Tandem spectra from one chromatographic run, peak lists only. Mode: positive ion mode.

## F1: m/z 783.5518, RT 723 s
715.606 100 | 226.952 70 | 716.611 35 | 362.930 30 | 294.938 15 | 158.964 14 | 447.892 10 | 717.568 10 | 301.223 10 | 270.961 10 | 243.949 9 | 319.224 9 | 430.921 7 | 442.860 7 | 134.998 7 | 646.955 6 | 466.887 6 | 779.649 6 | 169.013 6 | 319.192 6 | 715.431 6 | 646.626 5 | 740.634 5

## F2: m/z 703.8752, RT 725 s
226.950 100 | 184.071 31 | 158.963 21 | 362.922 10 | 294.940 7 | 430.911 4 | 184.044 4 | 227.948 3 | 317.200 2 | 159.961 2

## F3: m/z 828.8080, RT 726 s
226.951 100 | 216.923 37 | 352.894 31 | 200.942 26 | 158.966 25 | 270.977 22 | 135.004 15 | 218.915 13 | 362.922 13 | 690.640 11 | 689.620 9 | 294.939 9 | 430.889 8 | 421.884 7 | 285.108 7 | 422.880 7 | 222.978 6 | 442.908 6 | 488.855 6 | 216.880 6 | 285.944 6 | 362.864 6 | 336.935 5 | 354.880 5 | 472.886 5 | 286.984 5 | 526.265 5 | 421.826 5

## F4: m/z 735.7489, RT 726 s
226.952 100 | 362.926 27 | 270.977 15 | 430.914 14 | 294.930 12 | 362.888 11 | 317.220 9 | 200.954 8 | 336.930 7 | 158.964 7 | 243.944 7 | 260.942 6 | 433.229 6 | 218.915 6 | 396.910 6 | 670.565 6 | 216.930 5 | 498.901 5 | 460.448 5 | 364.975 5 | 364.930 4 | 465.937 4 | 328.942 4 | 298.018 4 | 258.914 4 | 191.028 4 | 467.325 4 | 308.944 4

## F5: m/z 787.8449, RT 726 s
226.950 100 | 243.935 16 | 716.596 11 | 158.962 11 | 319.232 10 | 200.957 10 | 362.925 9 | 717.593 8 | 447.902 8 | 174.942 8 | 379.904 7 | 184.063 7 | 312.029 7 | 380.929 6 | 216.925 6 | 310.943 6 | 147.131 6 | 364.834 6 | 218.917 6 | 244.978 5 | 379.986 5 | 784.519 5 | 243.216 5 | 420.887 5 | 427.913 5 | 314.994 5 | 265.962 5 | 188.104 5

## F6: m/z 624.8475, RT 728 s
622.031 100 | 226.953 35 | 216.921 29 | 621.948 19 | 623.033 17 | 200.951 17 | 218.918 14 | 540.017 14 | 158.965 14 | 331.959 7 | 557.977 6 | 542.002 6 | 475.991 5 | 158.935 5 | 477.976 5 | 393.968 5 | 226.885 4 | 455.983 4 | 95.090 4 | 294.929 4 | 539.966 4 | 558.061 4 | 287.902 4 | 267.296 4 | 539.853 3 | 216.887 3 | 391.972 3 | 415.977 3

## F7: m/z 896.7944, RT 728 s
226.949 100 | 362.922 25 | 216.922 24 | 200.952 23 | 158.962 22 | 352.899 20 | 488.867 12 | 294.928 9 | 362.894 9 | 430.909 9 | 420.895 8 | 379.890 8 | 336.919 8 | 354.902 7 | 164.923 7 | 218.921 7 | 543.492 7 | 421.888 7 | 134.989 7 | 354.874 6 | 244.979 6 | 830.505 6 | 422.894 6 | 216.893 6 | 421.915 6 | 270.965 6 | 556.733 5 | 666.463 5

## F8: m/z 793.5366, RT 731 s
725.553 100 | 666.482 56 | 726.558 43 | 667.482 18 | 542.487 15 | 226.949 11 | 727.553 11 | 543.497 7 | 668.484 7 | 666.390 7 | 200.955 6 | 725.424 5 | 667.403 5 | 726.423 5 | 728.547 4 | 317.894 3 | 453.870 3 | 472.925 3 | 727.427 3 | 385.877 2 | 608.856 2 | 158.963 2 | 430.899 2

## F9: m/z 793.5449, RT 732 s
666.481 100 | 725.555 79 | 542.490 76 | 667.485 37 | 726.558 30 | 226.953 26 | 543.500 25 | 146.981 16 | 544.490 9 | 200.949 8 | 727.543 7 | 668.489 6 | 430.902 6 | 336.920 5 | 726.445 5 | 158.965 4 | 317.901 4 | 543.407 4 | 472.896 4 | 520.494 4 | 542.343 3 | 608.893 3 | 725.384 3 | 667.310 3 | 667.380 3 | 363.916 3 | 216.926 3 | 310.908 3

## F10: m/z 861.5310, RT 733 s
666.482 100 | 226.949 76 | 542.491 70 | 725.548 63 | 726.556 46 | 667.484 32 | 158.962 28 | 543.492 19 | 336.928 18 | 200.950 14 | 294.938 10 | 146.982 10 | 430.910 9 | 727.563 9 | 668.496 9 | 666.373 9 | 472.891 8 | 216.921 8 | 727.521 8 | 456.830 7 | 560.256 7 | 320.875 7 | 540.890 6 | 317.905 6 | 676.866 6 | 362.913 6 | 404.902 6 | 576.248 5

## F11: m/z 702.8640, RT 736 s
184.072 100 | 226.950 92 | 158.963 20 | 362.924 9 | 430.904 4 | 185.071 4 | 227.953 4 | 294.934 3 | 200.952 2

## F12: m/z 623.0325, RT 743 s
540.008 100 | 623.029 93 | 477.989 42 | 558.016 38 | 475.999 27 | 455.986 22 | 289.943 21 | 413.976 20 | 415.977 18 | 393.971 18 | 331.949 16 | 541.011 13 | 287.943 11 | 457.981 11 | 291.931 10 | 351.954 8 | 329.960 8 | 353.932 8 | 280.908 8 | 373.972 7 | 247.938 7 | 292.923 6 | 395.970 6 | 559.028 6 | 333.946 6 | 269.942 6 | 352.943 6 | 290.938 5

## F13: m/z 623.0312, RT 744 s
540.008 100 | 623.034 99 | 477.988 49 | 558.016 31 | 393.972 24 | 475.984 23 | 413.979 21 | 455.990 16 | 541.007 13 | 415.965 13 | 351.961 10 | 287.945 8 | 331.954 7 | 457.975 7 | 349.965 7 | 373.955 7 | 269.937 6 | 559.029 6 | 411.976 6 | 353.946 6 | 394.957 5 | 416.964 5 | 478.992 5 | 289.940 5 | 274.938 5 | 333.947 5 | 395.960 5 | 391.971 5

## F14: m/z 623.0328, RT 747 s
540.007 100 | 623.033 98 | 477.986 38 | 558.017 33 | 475.995 26 | 455.993 20 | 393.965 19 | 413.975 18 | 415.977 17 | 541.013 14 | 351.959 12 | 289.945 10 | 331.960 9 | 309.956 7 | 478.986 7 | 391.972 7 | 457.975 6 | 559.030 6 | 395.965 6 | 291.936 6 | 333.950 6 | 287.947 6 | 274.939 6 | 476.980 6 | 354.941 5 | 371.962 5 | 414.959 5 | 226.973 5

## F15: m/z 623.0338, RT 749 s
540.008 100 | 623.033 95 | 477.987 39 | 558.015 31 | 475.994 20 | 415.973 20 | 393.970 18 | 455.982 16 | 331.955 14 | 541.011 14 | 413.975 14 | 351.960 11 | 457.983 8 | 289.939 7 | 290.929 6 | 269.935 6 | 353.952 6 | 478.977 5 | 311.948 5 | 291.938 5 | 539.910 5 | 248.978 5 | 373.960 5 | 274.929 4 | 329.963 4 | 292.911 4 | 333.951 4 | 394.973 4

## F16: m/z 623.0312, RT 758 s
540.006 100 | 623.031 93 | 477.991 51 | 558.015 36 | 475.994 27 | 393.967 22 | 455.987 20 | 415.970 17 | 413.976 15 | 541.009 15 | 331.953 14 | 351.958 10 | 289.944 7 | 457.983 7 | 373.960 6 | 287.949 6 | 478.982 5 | 559.021 5 | 329.956 5 | 291.934 5 | 247.929 5 | 290.926 5 | 269.929 4 | 311.948 4 | 204.974 4 | 353.961 4 | 395.971 4 | 245.935 4

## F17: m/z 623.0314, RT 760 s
540.007 100 | 623.033 97 | 477.988 45 | 558.019 37 | 475.992 28 | 393.970 24 | 455.986 24 | 413.976 20 | 331.952 17 | 415.969 14 | 351.961 12 | 541.000 10 | 289.945 8 | 457.983 8 | 287.947 6 | 478.989 6 | 411.981 5 | 354.943 5 | 414.967 5 | 395.967 5 | 391.975 5 | 247.935 5 | 290.921 4 | 269.928 4 | 559.022 4 | 333.950 4 | 125.989 4 | 494.000 4

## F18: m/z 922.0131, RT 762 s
301.140 100 | 922.013 81 | 302.140 19 | 301.065 9 | 643.997 8 | 776.122 4 | 585.231 4 | 751.241 4 | 621.950 4 | 622.047 4

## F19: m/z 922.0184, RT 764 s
301.139 100 | 922.016 63 | 302.146 11 | 643.985 9 | 303.148 5 | 162.063 3 | 167.003 3 | 342.174 3 | 401.093 3 | 415.132 3 | 645.031 3

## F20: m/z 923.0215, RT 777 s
301.142 100 | 923.014 35 | 302.136 32 | 301.095 17 | 644.007 13 | 789.977 11 | 229.953 7 | 516.867 7 | 365.753 7

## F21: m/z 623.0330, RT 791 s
540.006 100 | 623.031 88 | 477.990 37 | 558.019 34 | 475.992 24 | 393.972 23 | 455.987 20 | 415.970 16 | 413.971 14 | 331.954 13 | 541.008 12 | 351.958 7 | 289.942 7 | 457.981 6 | 478.981 6 | 269.934 6 | 291.937 5 | 353.956 4 | 333.951 4 | 349.965 4 | 125.990 4 | 309.952 4 | 373.960 4 | 395.969 4 | 391.974 4 | 290.926 4 | 287.948 4 | 411.984 4

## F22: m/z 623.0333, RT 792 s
540.005 100 | 623.032 93 | 477.989 43 | 558.018 35 | 393.971 23 | 475.992 22 | 455.989 20 | 413.978 16 | 331.953 14 | 415.970 12 | 541.009 12 | 351.957 10 | 289.941 8 | 457.983 7 | 290.925 6 | 559.018 5 | 395.963 5 | 125.989 5 | 311.943 5 | 353.953 4 | 478.992 4 | 333.950 4 | 371.969 4 | 287.946 4 | 352.946 4 | 269.933 4 | 292.924 4 | 373.962 4

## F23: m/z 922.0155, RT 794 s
922.016 100 | 301.139 25 | 302.147 7 | 790.002 6 | 562.807 3 | 448.921 3 | 565.965 3 | 622.019 3 | 677.959 3 | 746.580 2

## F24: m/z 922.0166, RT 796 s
922.017 100 | 301.137 41 | 302.140 8 | 644.010 6 | 643.969 4 | 880.937 3

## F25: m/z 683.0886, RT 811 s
622.030 100 | 623.043 12 | 622.999 11 | 540.008 10 | 624.043 6 | 621.903 4 | 623.983 4 | 477.930 4 | 291.879 4 | 359.050 4

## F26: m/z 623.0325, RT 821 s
540.005 100 | 623.032 83 | 477.990 34 | 558.016 32 | 393.971 24 | 475.992 21 | 455.986 17 | 413.975 16 | 415.973 14 | 331.954 13 | 541.009 12 | 351.959 11 | 457.985 7 | 289.941 6 | 478.990 5 | 353.957 5 | 287.946 4 | 291.938 4 | 311.949 4 | 290.924 4 | 329.962 4 | 274.933 3 | 373.964 3 | 602.022 3 | 247.933 3 | 559.024 3 | 391.975 3 | 125.991 3

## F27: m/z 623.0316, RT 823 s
540.006 100 | 623.032 91 | 477.990 36 | 558.017 33 | 475.993 24 | 393.972 23 | 455.987 18 | 415.973 14 | 413.974 14 | 331.953 13 | 541.009 13 | 351.959 9 | 289.942 8 | 457.982 6 | 287.947 5 | 290.926 5 | 291.939 5 | 333.955 5 | 125.990 5 | 269.935 4 | 478.985 4 | 353.956 4 | 395.967 4 | 559.021 4 | 245.937 4 | 309.953 4 | 329.958 4 | 373.962 4

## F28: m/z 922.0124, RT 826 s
922.009 100 | 301.140 20 | 302.137 3 | 749.279 2 | 261.953 2

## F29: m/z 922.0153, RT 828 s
922.016 100 | 301.134 14 | 301.106 7 | 789.976 4 | 302.141 4 | 644.028 3 | 643.996 3 | 529.398 3

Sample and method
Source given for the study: animalia
Instrument: maXis
Preparation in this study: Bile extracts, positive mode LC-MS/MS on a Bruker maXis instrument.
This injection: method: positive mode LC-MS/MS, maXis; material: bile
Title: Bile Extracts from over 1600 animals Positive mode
